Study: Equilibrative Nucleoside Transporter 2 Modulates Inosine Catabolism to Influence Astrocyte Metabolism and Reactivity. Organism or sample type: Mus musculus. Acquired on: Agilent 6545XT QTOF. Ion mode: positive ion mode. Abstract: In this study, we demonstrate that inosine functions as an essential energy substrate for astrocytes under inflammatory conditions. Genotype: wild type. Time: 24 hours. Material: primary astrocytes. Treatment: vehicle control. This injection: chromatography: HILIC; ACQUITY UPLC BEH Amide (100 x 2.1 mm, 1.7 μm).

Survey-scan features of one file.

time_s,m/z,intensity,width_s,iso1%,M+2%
6,169.133,2.8e2,6,-,-
10,180.978,3.2e2,10,-,-
10,126.021,3.0e2,4,-,-
11,483.414,3.8e2,10,-,-
12,75.091,3.4e2,11,-,-
13,115.076,3.3e2,7,-,-
13,274.910,3.7e2,25,-,-
14,265.134,2.6e2,4,-,-
15,97.065,5.7e2,5,-,-
15,78.956,3.5e2,5,-,-
16,217.104,3.7e2,13,-,-
17,393.286,4.0e2,24,-,-
17,127.074,2.6e2,4,-,-
18,94.065,3.2e2,3,-,-
19,73.084,5.1e2,43,-,-
19,101.060,4.2e2,30,-,-
19,95.060,3.8e2,9,-,-
19,153.091,3.4e2,8,-,-
20,155.070,3.3e2,5,-,-
21,126.021,3.8e2,3,-,-
21,123.055,3.8e2,3,-,-
23,82.065,4.1e2,15,-,-
23,195.137,3.5e2,3,-,-
23,356.855,2.8e2,7,-,-
23,75.091,5.1e2,6,-,-
23,180.101,3.0e2,5,-,-
24,113.060,3.4e2,4,-,-
24,110.059,2.7e2,4,-,-
24,266.864,3.1e2,9,-,-
25,199.191,2.7e2,3,-,-
26,253.141,2.7e2,4,-,-
28,123.055,3.2e2,6,-,-
28,251.982,3.1e2,14,-,-
29,75.092,4.6e2,16,-,-
29,123.091,4.0e2,7,-,-
29,195.138,3.9e2,4,-,-
29,79.054,3.8e2,12,-,-
30,95.060,2.7e2,6,-,-
30,156.139,3.1e2,9,-,-
31,169.133,3.3e2,3,-,-
32,153.091,3.4e2,7,-,-
33,483.414,3.3e2,22,-,-
33,265.003,2.3e2,6,-,-
34,112.076,4.2e2,14,-,-
35,123.055,3.5e2,16,-,-
35,217.104,3.5e2,22,-,-
36,180.979,2.8e2,8,-,-
37,340.882,2.3e2,5,-,-
38,84.964,2.6e2,5,-,-
39,447.344,3.3e2,10,-,-
39,146.926,3.2e2,4,-,-
40,393.286,3.1e2,4,-,-
40,113.060,4.7e2,20,-,-
40,126.021,3.3e2,7,-,-
40,413.264,3.2e2,3,-,-
42,95.060,4.1e2,4,-,-
42,195.138,3.8e2,17,-,-
42,155.070,2.5e2,4,-,-
43,169.086,3.3e2,10,-,-
43,82.065,4.1e2,2,-,-
43,115.076,3.6e2,17,-,-
44,356.855,2.3e2,3,-,-
45,124.076,6.1e2,39,-,-
45,118.122,4.7e2,23,-,-
45,79.054,3.3e2,5,-,-
45,168.945,3.3e2,6,-,-
45,101.060,2.8e2,2,-,-
46,97.065,7.1e2,12,-,-
46,153.138,3.5e2,4,-,-
47,99.044,4.1e2,5,-,-
47,112.076,3.3e2,5,-,-
47,180.978,2.8e2,4,-,-
48,659.286,1.4e3,2,-,-
48,675.259,1.1e3,2,-,-
49,543.341,1.4e3,2,-,-
49,646.370,7.2e2,2,-,-
49,686.356,6.6e2,2,-,-
49,554.174,1.3e3,3,53,35
49,502.314,9.1e2,2,-,-
49,281.050,7.9e2,2,-,-
49,313.273,7.8e2,2,-,-
49,167.055,7.0e2,3,-,-
49,207.031,6.8e2,3,-,-
49,445.118,6.7e2,2,-,-
49,149.045,6.3e2,2,-,-
49,480.156,6.1e2,2,-,-
49,628.192,4.8e2,2,-,-
49,169.086,3.2e2,3,-,-
50,392.253,7.9e2,2,-,-
50,292.201,6.9e2,2,-,-
50,452.394,4.4e2,2,-,-
50,468.388,1.3e3,3,-,-
50,91.054,1.1e3,3,-,-
50,107.086,9.8e2,2,-,-
50,424.363,9.5e2,2,36,-
50,540.446,7.3e2,2,-,-
50,496.420,7.0e2,2,-,-
50,518.298,6.8e2,2,-,-
50,295.117,6.2e2,2,-,-
50,397.200,5.4e2,3,-,-
50,584.471,5.3e2,2,-,-
51,288.289,1.4e3,4,-,-
51,512.415,1.3e3,2,27,-
51,485.964,1.2e3,10,-,-
51,719.928,1.1e3,10,-,-
51,556.440,1.0e3,2,-,-
51,604.944,9.9e2,10,-,-
51,957.888,9.2e2,10,-,-
51,1074.869,8.1e2,10,-,-
51,372.976,8.1e2,10,-,-
51,955.890,7.4e2,10,-,-
51,1072.872,6.3e2,10,-,-
51,606.941,6.2e2,10,-,-
51,959.884,5.8e2,10,-,-
51,600.466,5.2e2,2,-,-
51,142.122,5.0e2,11,-,-
51,836.910,3.1e2,6,-,-
51,1078.864,2.7e2,6,-,-
51,840.905,7.5e2,10,-,-
51,602.946,5.6e2,12,-,-
52,387.192,7.0e2,3,-,-
52,138.127,4.6e2,3,-,-
52,102.128,4.0e2,4,-,-
55,190.126,5.9e2,6,-,-
55,1076.867,5.8e2,10,-,-
55,142.035,5.0e2,6,-,-
55,1193.849,3.5e2,7,-,-
55,725.921,7.3e2,11,-,-
55,838.908,7.2e2,10,-,-
55,472.311,6.8e2,2,-,-
55,103.075,6.7e2,4,-,-
55,842.902,4.6e2,9,-,-
56,388.254,1.4e3,5,-,-
56,273.166,1.4e3,2,-,-
56,432.279,1.2e3,3,-,-
56,251.999,1.2e3,11,-,-
56,384.259,9.5e2,2,-,-
56,428.284,9.5e2,2,-,-
56,301.285,9.0e2,2,-,-
56,476.305,8.9e2,2,-,-
56,285.290,8.5e2,2,-,-
56,306.242,7.3e2,2,-,-
56,262.201,6.3e2,2,-,-
56,393.209,4.9e2,3,-,-
56,124.025,9.4e2,7,-,-
56,349.182,6.0e2,5,-,-
56,101.008,4.8e2,7,-,-
56,138.910,2.6e2,2,-,-
57,82.998,1.1e3,8,-,-
57,489.958,7.7e2,11,-,-
57,253.997,6.3e2,9,-,-
57,158.996,4.7e2,4,-,-
58,85.910,3.7e2,20,-,-
59,305.157,1.1e3,6,-,-
59,344.227,9.6e2,6,-,-
59,216.126,2.9e2,4,-,-
59,172.133,1.2e3,9,-,-
59,327.200,8.5e2,7,-,-
60,130.159,1.2e3,10,-,-
60,194.117,1.1e3,12,-,-
60,152.107,3.1e2,4,-,-
60,163.959,3.1e2,3,-,-
60,134.118,3.1e2,4,-,-
60,141.110,7.5e2,6,-,-
60,300.201,6.5e2,5,-,-
61,139.123,4.7e2,13,-,-
61,240.152,4.5e2,5,-,-
61,474.266,4.3e2,15,-,-
61,82.065,3.1e2,3,-,-
61,116.071,3.8e2,9,-,-
61,218.108,3.4e2,2,-,-
61,117.110,3.2e2,3,-,-
61,99.044,2.4e2,4,-,-
62,227.223,1.4e3,12,-,-
62,129.139,8.3e2,7,-,-
62,386.083,4.9e2,4,-,-
62,146.165,4.5e2,7,-,-
62,222.112,4.3e2,13,-,-
62,112.112,4.1e2,3,-,-
62,112.076,3.1e2,4,-,-
62,203.222,1.2e3,8,-,-
62,434.311,5.4e2,9,-,-
63,104.106,7.8e2,12,-,-
63,227.184,5.3e2,3,-,-
63,158.165,4.4e2,6,-,-
63,105.954,4.0e2,12,-,-
63,141.138,2.8e2,6,-,-
63,124.076,4.4e2,9,-,-
63,490.919,3.0e2,5,-,-
64,281.137,4.0e2,15,-,-
64,433.241,3.4e2,4,-,-
64,112.095,2.9e2,7,-,-
65,606.941,2.8e2,4,-,-
66,1072.871,3.1e2,3,-,-
66,139.088,7.1e2,7,-,-
66,476.305,4.3e2,2,-,-
66,955.889,3.9e2,4,-,-
66,1076.868,3.6e2,2,-,-
66,95.060,3.0e2,5,-,-
67,344.227,1.3e3,3,-,-
67,327.200,1.0e3,3,-,-
67,388.253,9.5e2,3,-,-
67,300.201,6.1e2,4,-,-
67,261.035,3.7e2,14,-,-
67,202.179,8.8e2,3,-,-
67,368.014,5.3e2,3,-,-
67,959.884,3.1e2,4,-,-
68,157.096,1.4e3,3,-,-
68,227.176,7.5e2,3,-,-
68,81.045,4.1e2,2,-,-
68,314.062,3.1e2,3,-,-
68,286.997,1.1e3,4,-,-
68,226.179,6.7e2,2,-,-
68,108.044,6.5e2,3,-,-
68,402.071,5.3e2,3,-,-
68,82.052,4.0e2,4,-,-
68,230.013,2.9e2,2,-,-
69,386.083,6.0e2,5,-,-
69,733.833,2.7e2,6,-,-
70,492.916,4.8e2,18,-,-
70,399.346,6.0e2,8,-,-
70,228.194,5.4e2,54,-,-
71,425.362,4.6e2,5,-,-
72,100.952,6.2e2,12,-,-
72,730.875,3.0e2,5,-,-
72,444.404,2.9e2,4,-,-
72,99.044,7.2e2,40,-,-
72,193.122,4.4e2,5,-,-
72,316.320,4.0e2,6,-,-
72,116.071,3.3e2,7,-,-
73,167.107,1.2e3,12,-,-
73,427.377,7.3e2,47,-,-
73,375.934,7.1e2,9,-,-
73,728.879,6.1e2,11,-,-
73,111.044,5.0e2,7,-,-
73,490.919,4.0e2,8,-,-
73,134.063,1.3e3,6,-,-
73,117.020,9.4e2,8,-,-
73,109.101,7.6e2,23,-,-
73,726.881,7.5e2,9,-,-
73,211.133,4.9e2,6,-,-
73,724.884,4.4e2,18,-,-
73,141.969,3.9e2,5,-,-
73,389.911,3.7e2,5,-,-
73,193.142,3.6e2,4,-,-
73,149.133,3.3e2,3,-,-
73,255.195,3.2e2,5,-,-
74,101.060,7.1e2,34,-,-
74,117.986,6.0e2,5,-,-
74,157.943,4.6e2,6,-,-
74,172.112,4.5e2,4,-,-
74,224.200,3.9e2,4,-,-
74,758.218,3.1e2,4,-,-
74,185.118,2.9e2,11,-,-
74,149.096,2.7e2,10,-,-
74,387.101,1.4e3,5,-,-
74,83.050,1.3e3,4,-,-
74,212.143,1.2e3,4,-,-
74,139.972,1.0e3,8,-,-
74,59.049,8.3e2,7,-,-
74,118.013,7.5e2,7,-,-
74,124.111,6.6e2,3,-,-
74,191.154,5.7e2,3,-,-
74,141.091,5.0e2,6,-,-
74,59.068,4.4e2,3,-,-
74,220.170,2.9e2,2,-,-
75,95.086,1.1e3,21,-,-
75,158.087,9.7e2,3,-,-
75,248.051,7.5e2,4,-,-
75,346.124,7.1e2,4,-,-
75,135.104,6.7e2,3,-,-
75,93.070,6.6e2,44,-,-
75,373.937,6.5e2,9,-,-
75,55.054,5.9e2,8,-,-
75,55.989,5.5e2,5,-,-
75,203.976,5.1e2,7,-,-
75,159.059,4.0e2,4,-,-
75,317.173,3.9e2,2,-,-
75,227.126,3.5e2,5,-,-
75,491.357,2.8e2,3,-,-
75,134.096,1.2e3,4,-,-
75,235.019,1.2e3,7,-,-
75,118.978,8.8e2,7,-,-
75,113.060,8.5e2,23,-,-
75,226.158,7.8e2,4,-,-
75,166.122,5.8e2,4,-,-
75,180.102,5.5e2,10,-,-
75,205.134,5.2e2,5,-,-
75,390.918,4.6e2,2,-,-
75,369.989,3.9e2,4,-,-
75,270.978,3.8e2,2,-,-
75,206.190,3.7e2,3,-,-
75,134.118,3.5e2,4,-,-
75,190.158,3.4e2,4,-,-
75,165.092,3.2e2,5,-,-
75,175.123,3.2e2,3,-,-
75,92.050,3.1e2,3,-,-
75,166.061,2.9e2,4,-,-
76,124.086,1.3e3,8,-,-
76,288.289,1.3e3,7,-,-
76,237.195,1.2e3,5,-,-
76,182.153,1.1e3,4,-,-
76,178.122,9.7e2,6,-,-
76,84.003,8.2e2,6,-,-
76,114.091,8.0e2,6,-,-
76,214.144,7.3e2,5,-,-
76,109.064,7.2e2,22,-,-
76,164.107,6.3e2,4,-,-
76,374.944,6.3e2,3,-,-
76,198.127,5.7e2,4,-,-
76,180.138,5.7e2,4,-,-
76,176.875,5.6e2,4,-,-
76,208.170,5.1e2,4,-,-
76,238.181,4.8e2,5,-,-
76,747.808,3.3e2,3,-,-
76,234.221,2.7e2,3,-,-
76,128.107,1.2e3,3,-,-
76,139.075,1.1e3,7,-,-
76,140.107,8.9e2,4,-,-
76,109.076,7.4e2,11,-,-
76,216.123,7.3e2,4,-,-
76,115.076,7.1e2,9,-,-
76,90.091,6.1e2,7,-,-
76,181.123,6.1e2,7,-,-
76,236.165,5.6e2,6,-,-
76,226.144,5.3e2,6,-,-
76,265.135,4.6e2,7,-,-
76,168.103,4.5e2,7,-,-
76,186.112,4.2e2,3,-,-
76,184.179,4.1e2,25,-,-
76,110.096,4.1e2,4,-,-
76,684.200,3.5e2,4,-,-
76,248.237,2.9e2,3,-,-
76,105.070,2.8e2,5,-,-
77,281.160,1.3e3,2,-,-
77,110.060,1.1e3,5,-,-
77,112.076,7.9e2,16,-,-
77,189.999,7.3e2,2,-,-
77,96.080,6.5e2,9,-,-
77,306.242,4.5e2,3,-,-
77,155.107,4.4e2,33,-,-
77,172.096,4.1e2,4,-,-
77,242.285,3.9e2,2,-,-
77,182.118,3.6e2,3,-,-
77,153.138,1.4e3,2,-,-
77,643.405,1.3e3,2,67,-
77,197.968,1.3e3,2,-,-
77,329.008,1.2e3,2,-,-
77,819.508,1.1e3,2,-,-
77,130.086,1.1e3,2,-,-
77,87.045,1.0e3,3,-,-
77,95.060,1.0e3,3,-,-
77,100.112,9.9e2,2,-,-
77,841.521,8.7e2,2,-,-
77,169.133,7.9e2,2,-,-
77,309.157,7.8e2,2,-,-
77,96.044,7.5e2,4,-,-
77,577.366,7.1e2,2,-,-
77,249.135,6.9e2,3,-,-
77,250.990,6.3e2,5,-,-
77,237.136,6.3e2,2,-,-
77,94.065,6.2e2,12,-,-
77,98.006,5.9e2,2,-,-
77,98.060,5.8e2,14,-,-
77,423.274,5.6e2,2,-,-
77,596.378,4.8e2,2,-,-
77,523.001,4.7e2,2,-,-
77,153.100,4.5e2,3,-,-
77,242.136,3.9e2,4,-,-
77,166.086,3.2e2,7,-,-
78,621.392,1.4e3,2,-,-
78,255.955,1.3e3,2,-,-
78,370.012,1.3e3,2,-,-
78,82.029,1.1e3,3,-,-
78,288.993,1.1e3,2,-,-
78,78.034,8.3e2,2,-,-
78,168.065,8.3e2,2,-,-
78,336.974,7.5e2,2,-,-
78,171.988,7.0e2,2,-,-
78,208.155,7.0e2,4,-,-
78,329.127,7.0e2,2,-,-
78,483.024,5.9e2,4,-,-
78,537.676,5.7e2,2,-,-
78,158.027,5.1e2,2,-,-
78,127.086,4.4e2,5,-,-
78,254.210,3.8e2,2,-,-
78,163.043,1.3e3,2,-,-
78,145.031,8.9e2,2,-,-
78,182.190,5.5e2,2,-,-
79,453.342,1.3e3,2,-,-
79,148.133,9.9e2,4,-,-
79,113.071,5.2e2,2,-,-
79,199.053,3.4e2,3,-,-
79,176.875,3.2e2,3,-,-
80,100.040,8.5e2,10,-,-
80,290.931,7.0e2,3,-,-
80,267.146,6.8e2,4,-,-
80,318.939,3.5e2,7,-,-
80,227.127,3.3e2,5,-,-
80,209.117,3.1e2,4,-,-
